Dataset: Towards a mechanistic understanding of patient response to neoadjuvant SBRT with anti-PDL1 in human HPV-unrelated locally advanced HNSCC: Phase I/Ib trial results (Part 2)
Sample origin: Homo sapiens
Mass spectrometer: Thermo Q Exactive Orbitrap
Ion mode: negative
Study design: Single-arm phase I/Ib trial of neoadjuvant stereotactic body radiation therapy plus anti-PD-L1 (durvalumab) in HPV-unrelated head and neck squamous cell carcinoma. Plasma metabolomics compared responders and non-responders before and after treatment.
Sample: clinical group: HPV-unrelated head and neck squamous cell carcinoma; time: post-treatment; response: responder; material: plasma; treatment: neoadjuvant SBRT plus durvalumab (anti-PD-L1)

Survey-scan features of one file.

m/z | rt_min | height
442.956 | 0.73 | 4.9e4
143.020 | 0.73 | 4.1e4
402.937 | 0.73 | 3.1e4
306.981 | 0.73 | 2.5e4
562.957 | 0.74 | 2.0e5
974.681 | 0.74 | 1.7e5
508.985 | 0.74 | 1.6e5
576.973 | 0.74 | 1.4e5
331.967 | 0.74 | 1.2e5
360.953 | 0.74 | 9.4e4
496.928 | 0.74 | 9.3e4
510.943 | 0.74 | 9.3e4
428.940 | 0.74 | 9.0e4
590.989 | 0.74 | 6.0e4
578.931 | 0.74 | 4.3e4
148.042 | 0.74 | 4.2e4
549.945 | 0.74 | 3.6e4
712.948 | 0.74 | 3.4e4
248.054 | 0.74 | 3.3e4
271.070 | 0.74 | 3.2e4
285.083 | 0.74 | 2.9e4
719.709 | 0.74 | 2.7e4
307.958 | 0.74 | 2.6e4
288.988 | 0.74 | 2.5e4
617.933 | 0.74 | 2.1e4
349.980 | 0.74 | 2.1e4
538.974 | 0.74 | 2.0e4
606.900 | 0.74 | 2.0e4
700.891 | 0.75 | 3.4e4
714.906 | 0.75 | 2.2e4
141.054 | 0.75 | 1.6e4
616.929 | 0.76 | 2.0e5
348.976 | 0.76 | 1.6e5
670.901 | 0.76 | 1.5e5
346.937 | 0.76 | 1.3e5
536.884 | 0.76 | 1.2e5
482.912 | 0.76 | 1.2e5
414.925 | 0.76 | 1.1e5
630.945 | 0.76 | 1.1e5
550.900 | 0.76 | 1.0e5
684.916 | 0.76 | 9.9e4
618.887 | 0.76 | 9.2e4
604.872 | 0.76 | 8.6e4
564.915 | 0.76 | 7.9e4
632.903 | 0.76 | 7.5e4
738.889 | 0.76 | 7.5e4
278.950 | 0.76 | 6.4e4
724.873 | 0.76 | 6.4e4
752.904 | 0.76 | 6.2e4
388.922 | 0.76 | 5.6e4
698.932 | 0.76 | 5.5e4
308.916 | 0.76 | 5.5e4
456.910 | 0.76 | 5.2e4
252.947 | 0.76 | 5.1e4
754.862 | 0.76 | 5.0e4
806.877 | 0.76 | 4.8e4
574.921 | 0.76 | 4.5e4
766.920 | 0.76 | 4.5e4
672.859 | 0.76 | 4.2e4
524.897 | 0.76 | 4.0e4
196.946 | 0.76 | 3.3e4
646.918 | 0.76 | 3.3e4
264.980 | 0.76 | 3.1e4
270.975 | 0.76 | 3.0e4
792.861 | 0.76 | 2.9e4
332.968 | 0.76 | 2.9e4
642.908 | 0.76 | 2.8e4
292.987 | 0.76 | 2.8e4
538.912 | 0.76 | 2.4e4
322.932 | 0.76 | 2.3e4
834.906 | 0.76 | 1.8e4
390.919 | 0.76 | 1.7e4
710.894 | 0.76 | 1.7e4
332.922 | 0.76 | 2.0e5
306.919 | 0.76 | 1.9e5
238.931 | 0.76 | 1.9e5
400.909 | 0.76 | 1.7e5
468.896 | 0.76 | 1.5e5
264.934 | 0.76 | 1.3e5
438.945 | 0.76 | 1.1e5
202.987 | 0.76 | 1.1e5
374.906 | 0.76 | 1.1e5
656.886 | 0.76 | 9.9e4
442.894 | 0.76 | 8.6e4
320.935 | 0.76 | 7.5e4
506.932 | 0.76 | 6.4e4
686.875 | 0.76 | 5.8e4
240.928 | 0.76 | 5.6e4
626.874 | 0.76 | 5.3e4
256.959 | 0.76 | 5.1e4
694.863 | 0.76 | 4.9e4
510.881 | 0.76 | 4.4e4
310.931 | 0.76 | 4.2e4
578.869 | 0.76 | 4.1e4
226.965 | 0.76 | 3.9e4
392.934 | 0.76 | 3.8e4
187.010 | 0.76 | 3.8e4
123.055 | 0.76 | 3.6e4
592.884 | 0.76 | 3.5e4
708.877 | 0.76 | 3.5e4
376.903 | 0.76 | 3.5e4
642.848 | 0.76 | 3.4e4
762.849 | 0.76 | 3.4e4
378.918 | 0.76 | 3.3e4
324.946 | 0.76 | 3.3e4
740.846 | 0.76 | 3.2e4
640.890 | 0.76 | 2.9e4
444.891 | 0.76 | 2.8e4
574.861 | 0.76 | 2.7e4
338.962 | 0.76 | 2.7e4
376.957 | 0.76 | 2.6e4
710.835 | 0.76 | 2.3e4
172.940 | 0.76 | 2.2e4
470.925 | 0.76 | 2.1e4
294.953 | 0.76 | 2.1e4
308.969 | 0.76 | 2.1e4
204.944 | 0.76 | 2.0e4
322.893 | 0.76 | 1.9e4
182.976 | 0.76 | 1.9e4
126.786 | 0.76 | 1.7e4
364.940 | 0.76 | 1.7e4
526.894 | 0.76 | 1.6e4
146.023 | 0.76 | 1.4e4
322.914 | 0.77 | 5.3e4
572.902 | 0.77 | 3.9e4
390.901 | 0.77 | 2.7e4
201.025 | 0.77 | 1.4e4
558.887 | 0.78 | 6.9e4
170.943 | 0.78 | 4.8e4
492.916 | 0.78 | 3.4e4
928.675 | 0.78 | 3.0e4
160.953 | 0.78 | 2.2e4
760.690 | 0.78 | 4.3e4
215.009 | 0.78 | 2.5e4
382.914 | 0.78 | 2.2e4
187.006 | 0.78 | 2.0e4
141.091 | 0.78 | 1.9e4
128.958 | 0.79 | 1.4e5
115.919 | 0.79 | 8.0e4
173.081 | 0.79 | 5.8e4
242.943 | 0.79 | 5.5e4
792.701 | 0.79 | 5.0e4
87.044 | 0.79 | 3.7e4
144.922 | 0.79 | 3.6e4
407.055 | 0.79 | 3.2e4
113.023 | 0.79 | 3.0e4
944.667 | 0.79 | 1.6e4
370.958 | 0.79 | 1.9e5
302.970 | 0.79 | 1.9e5
104.952 | 0.79 | 1.6e5
422.912 | 0.79 | 1.5e5
490.899 | 0.79 | 1.2e5
424.928 | 0.79 | 1.2e5
254.926 | 0.79 | 9.3e4
158.977 | 0.79 | 9.2e4
172.993 | 0.79 | 7.5e4
304.927 | 0.79 | 6.1e4
173.103 | 0.79 | 6.0e4
339.067 | 0.79 | 5.8e4
229.019 | 0.79 | 5.8e4
278.924 | 0.79 | 5.5e4
504.915 | 0.79 | 4.7e4
530.892 | 0.79 | 4.3e4
860.688 | 0.79 | 4.1e4
346.911 | 0.79 | 3.9e4
372.914 | 0.79 | 3.8e4
436.927 | 0.79 | 3.7e4
99.924 | 0.79 | 3.7e4
438.886 | 0.79 | 3.6e4
281.992 | 0.79 | 3.5e4
480.871 | 0.79 | 3.5e4
232.944 | 0.79 | 3.4e4
506.874 | 0.79 | 3.4e4
210.936 | 0.79 | 2.9e4
412.883 | 0.79 | 2.9e4
241.091 | 0.79 | 2.8e4
386.931 | 0.79 | 2.7e4
454.918 | 0.79 | 2.6e4
142.995 | 0.79 | 2.4e4
416.896 | 0.79 | 2.3e4
598.879 | 0.79 | 2.2e4
460.924 | 0.79 | 2.1e4
360.929 | 0.79 | 2.1e4
478.879 | 0.79 | 2.1e4
348.908 | 0.79 | 2.0e4
252.909 | 0.79 | 2.0e4
870.734 | 0.79 | 1.8e4
350.923 | 0.79 | 1.6e4
244.897 | 0.79 | 1.6e4
92.973 | 0.79 | 1.5e4
394.917 | 0.80 | 7.6e4
302.911 | 0.80 | 5.3e4
462.905 | 0.80 | 5.3e4
370.899 | 0.80 | 4.2e4
344.895 | 0.80 | 3.8e4
544.909 | 0.80 | 2.7e4
596.863 | 0.80 | 2.2e4
318.944 | 0.80 | 2.0e4
326.930 | 0.81 | 1.4e5
78.958 | 0.81 | 1.0e5
368.940 | 0.81 | 5.8e4
128.979 | 0.81 | 5.5e4
293.062 | 0.81 | 4.4e4
296.963 | 0.81 | 4.1e4
460.889 | 0.81 | 3.9e4
236.939 | 0.81 | 3.3e4
342.904 | 0.81 | 2.8e4
361.049 | 0.81 | 2.8e4
214.948 | 0.81 | 2.4e4
410.951 | 0.81 | 2.3e4
316.922 | 0.81 | 2.3e4
384.888 | 0.81 | 1.9e4
168.951 | 0.81 | 1.9e4
500.881 | 0.81 | 1.7e4
112.050 | 0.81 | 1.4e4
278.906 | 0.81 | 1.3e4
355.928 | 0.81 | 1.3e4
448.928 | 0.81 | 1.0e4
324.914 | 0.82 | 1.0e5
208.920 | 0.82 | 9.6e4
234.923 | 0.82 | 8.9e4
274.977 | 0.82 | 8.4e4
167.031 | 0.82 | 8.3e4
724.714 | 0.82 | 8.0e4
300.953 | 0.82 | 7.3e4
162.967 | 0.82 | 6.7e4
292.945 | 0.82 | 6.2e4
340.947 | 0.82 | 6.1e4
276.908 | 0.82 | 6.0e4
392.902 | 0.82 | 6.0e4
248.913 | 0.82 | 4.4e4
274.916 | 0.82 | 4.1e4
160.934 | 0.82 | 4.0e4
342.963 | 0.82 | 3.8e4
408.934 | 0.82 | 3.8e4
142.948 | 0.82 | 3.2e4
210.917 | 0.82 | 3.1e4
294.940 | 0.82 | 2.9e4
340.888 | 0.82 | 2.9e4
248.978 | 0.82 | 2.9e4
316.901 | 0.82 | 2.7e4
114.933 | 0.82 | 2.6e4
808.697 | 0.82 | 2.5e4
432.894 | 0.82 | 2.4e4
214.004 | 0.82 | 2.2e4
280.921 | 0.82 | 2.1e4
226.931 | 0.82 | 2.1e4
261.051 | 0.82 | 2.0e4
315.924 | 0.82 | 2.0e4
405.028 | 0.82 | 1.9e4
408.875 | 0.82 | 1.7e4
714.685 | 0.82 | 1.6e4
314.969 | 0.82 | 1.6e4
446.911 | 0.82 | 1.6e4
303.952 | 0.82 | 1.6e4
406.917 | 0.82 | 1.6e4
246.981 | 0.82 | 1.6e4
332.960 | 0.82 | 1.6e4
430.878 | 0.82 | 1.5e4
250.975 | 0.82 | 1.5e4
268.942 | 0.82 | 1.4e4
203.947 | 0.82 | 1.3e4
292.882 | 0.82 | 1.3e4
146.938 | 0.82 | 1.3e4
144.945 | 0.82 | 1.2e4
280.976 | 0.82 | 9.8e3
88.976 | 0.82 | 9.6e3
193.926 | 0.82 | 8.0e3
232.965 | 0.83 | 1.4e5
164.956 | 0.83 | 1.3e5
256.927 | 0.83 | 1.2e5
234.983 | 0.83 | 1.1e5
228.931 | 0.83 | 1.1e5
160.892 | 0.83 | 9.1e4
166.993 | 0.83 | 8.3e4
296.919 | 0.83 | 7.9e4
230.947 | 0.83 | 7.1e4
204.970 | 0.83 | 6.8e4
272.958 | 0.83 | 6.6e4
180.925 | 0.83 | 5.9e4
160.976 | 0.83 | 5.9e4
206.928 | 0.83 | 5.8e4
270.960 | 0.83 | 5.6e4
161.893 | 0.83 | 5.4e4
314.927 | 0.83 | 4.6e4
235.019 | 0.83 | 4.3e4
364.906 | 0.83 | 3.9e4
74.960 | 0.83 | 3.7e4
740.711 | 0.83 | 3.5e4
150.961 | 0.83 | 3.4e4
272.901 | 0.83 | 3.3e4
186.938 | 0.83 | 3.2e4
362.891 | 0.83 | 3.0e4
334.896 | 0.83 | 3.0e4
92.926 | 0.83 | 2.9e4
286.890 | 0.83 | 2.9e4
230.986 | 0.83 | 2.8e4
268.924 | 0.83 | 2.7e4
168.972 | 0.83 | 2.7e4
294.903 | 0.83 | 2.6e4
282.936 | 0.83 | 2.6e4
244.906 | 0.83 | 2.5e4
338.930 | 0.83 | 2.4e4
314.885 | 0.83 | 2.4e4
144.974 | 0.83 | 2.3e4
182.922 | 0.83 | 2.2e4
130.982 | 0.83 | 2.1e4
178.933 | 0.83 | 2.1e4
312.893 | 0.83 | 2.0e4
220.918 | 0.83 | 1.9e4
94.924 | 0.83 | 1.9e4
270.943 | 0.83 | 1.9e4
206.897 | 0.83 | 1.9e4
115.000 | 0.83 | 1.9e4
310.979 | 0.83 | 1.8e4
174.991 | 0.83 | 1.8e4
762.689 | 0.83 | 1.8e4
296.953 | 0.83 | 1.7e4
247.056 | 0.83 | 1.7e4
250.957 | 0.83 | 1.6e4
380.940 | 0.83 | 1.5e4
76.957 | 0.83 | 1.5e4
427.010 | 0.83 | 1.5e4
356.921 | 0.83 | 1.4e4
224.895 | 0.83 | 1.3e4
332.934 | 0.83 | 1.2e4
318.898 | 0.83 | 1.2e4
181.008 | 0.83 | 1.2e4
159.978 | 0.83 | 1.1e4
197.004 | 0.83 | 1.1e4
94.979 | 0.83 | 1.4e5
100.984 | 0.83 | 7.8e4
188.938 | 0.83 | 6.7e4
246.898 | 0.83 | 2.3e4
182.988 | 0.83 | 2.0e4
118.950 | 0.83 | 1.8e4
224.916 | 0.83 | 1.4e4
184.949 | 0.83 | 1.3e4
100.963 | 0.84 | 1.4e4
222.936 | 0.84 | 1.3e4
310.877 | 0.84 | 1.1e4
122.966 | 0.85 | 2.5e4
204.913 | 0.85 | 1.9e4
134.893 | 0.86 | 1.4e5
162.892 | 0.86 | 1.3e5
146.960 | 0.86 | 1.1e5
159.893 | 0.86 | 8.7e4
136.890 | 0.86 | 4.3e4
198.839 | 0.86 | 3.4e4
154.927 | 0.86 | 2.4e4
148.042 | 0.86 | 2.0e4
261.942 | 0.86 | 1.9e4
132.981 | 0.86 | 1.7e4
135.893 | 0.86 | 1.7e4
289.937 | 0.86 | 1.6e4
146.023 | 0.86 | 7.2e3
196.842 | 0.86 | 5.1e4
158.892 | 0.86 | 4.9e4
225.074 | 0.86 | 3.7e4
118.965 | 0.86 | 3.1e4
166.956 | 0.86 | 2.0e4
105.018 | 0.86 | 1.6e4
103.002 | 0.86 | 9.9e3
136.931 | 0.86 | 6.3e3
248.054 | 0.87 | 5.2e4
656.726 | 0.87 | 4.3e4
202.048 | 0.87 | 2.7e4
172.957 | 0.87 | 1.7e4
238.067 | 0.87 | 1.6e4
198.074 | 0.88 | 7.6e4
66.008 | 0.88 | 5.6e4
173.081 | 0.88 | 1.1e4
141.029 | 0.88 | 9.8e3
88.011 | 0.88 | 9.4e3
91.029 | 0.88 | 1.2e5
166.896 | 0.88 | 7.6e4
764.733 | 0.88 | 4.8e4
81.033 | 0.88 | 4.5e4
860.824 | 0.88 | 3.5e4
674.737 | 0.88 | 3.0e4
127.013 | 0.88 | 2.3e4
165.031 | 0.88 | 2.2e4
147.029 | 0.88 | 2.2e4
754.703 | 0.88 | 1.5e4
210.886 | 0.88 | 1.4e4
694.766 | 0.89 | 1.5e5
194.891 | 0.89 | 1.4e5
826.772 | 0.89 | 9.7e4
462.842 | 0.89 | 8.7e4
732.721 | 0.89 | 5.8e4
127.038 | 0.89 | 5.6e4
590.753 | 0.89 | 5.6e4
650.715 | 0.89 | 5.4e4
692.703 | 0.89 | 4.7e4
804.789 | 0.89 | 4.2e4
636.760 | 0.89 | 4.1e4
765.839 | 0.89 | 2.9e4
792.825 | 0.89 | 2.9e4
718.729 | 0.89 | 2.5e4
123.018 | 0.89 | 2.1e4
